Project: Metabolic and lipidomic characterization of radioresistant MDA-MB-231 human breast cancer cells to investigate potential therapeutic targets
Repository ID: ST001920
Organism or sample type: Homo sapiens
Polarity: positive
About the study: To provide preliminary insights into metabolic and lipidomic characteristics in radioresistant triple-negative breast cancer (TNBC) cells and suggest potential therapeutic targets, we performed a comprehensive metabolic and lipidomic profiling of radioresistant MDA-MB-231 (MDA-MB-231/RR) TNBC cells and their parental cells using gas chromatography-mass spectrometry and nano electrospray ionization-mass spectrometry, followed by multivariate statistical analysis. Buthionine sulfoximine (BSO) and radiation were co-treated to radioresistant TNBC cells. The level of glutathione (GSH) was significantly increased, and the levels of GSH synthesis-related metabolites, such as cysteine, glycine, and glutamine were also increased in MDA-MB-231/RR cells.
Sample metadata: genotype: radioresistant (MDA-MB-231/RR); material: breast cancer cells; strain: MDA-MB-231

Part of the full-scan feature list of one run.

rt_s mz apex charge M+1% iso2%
61 591.3 2.6e4 - - -
61 734.6 2.5e4 - - -
61 522.8 2.3e4 - - -
61 640.8 2.2e4 - - -
61 686.7 1.9e4 - - -
61 707.6 1.9e4 - - -
61 834.4 2.4e4 - - -
61 844.2 1.9e4 - - -
61 504.6 1.9e4 - - -
61 597.8 1.9e4 - - -
61 706.5 1.9e4 - - -
61 760.0 3.7e4 - - -
62 676.1 2.3e4 - - -
62 508.4 2.2e4 - - -
62 827.2 2.0e4 - - -
62 752.4 1.9e4 - - -
62 596.4 1.9e4 - - -
62 592.1 2.7e4 - - -
62 719.9 2.4e4 - - -
62 831.8 2.1e4 - - -
62 580.8 2.0e4 - - -
62 1041.2 1.9e4 - - -
62 613.1 3.0e4 - - -
62 810.5 2.6e4 - - -
62 945.1 1.9e4 - - -
62 609.6 3.5e4 - - -
62 685.1 2.5e4 - - -
62 718.5 2.5e4 - - -
62 747.4 2.2e4 1 74 -
62 564.2 2.0e4 - - -
62 596.9 1.9e4 - - -
62 832.2 2.7e4 - - -
62 820.8 2.1e4 1 68 -
62 796.0 2.0e4 - - -
62 655.9 1.9e4 - - -
62 759.2 3.4e4 - - -
62 733.6 3.3e4 - - -
62 563.6 2.7e4 - - -
62 1036.5 2.7e4 - - -
62 612.0 3.4e4 - - -
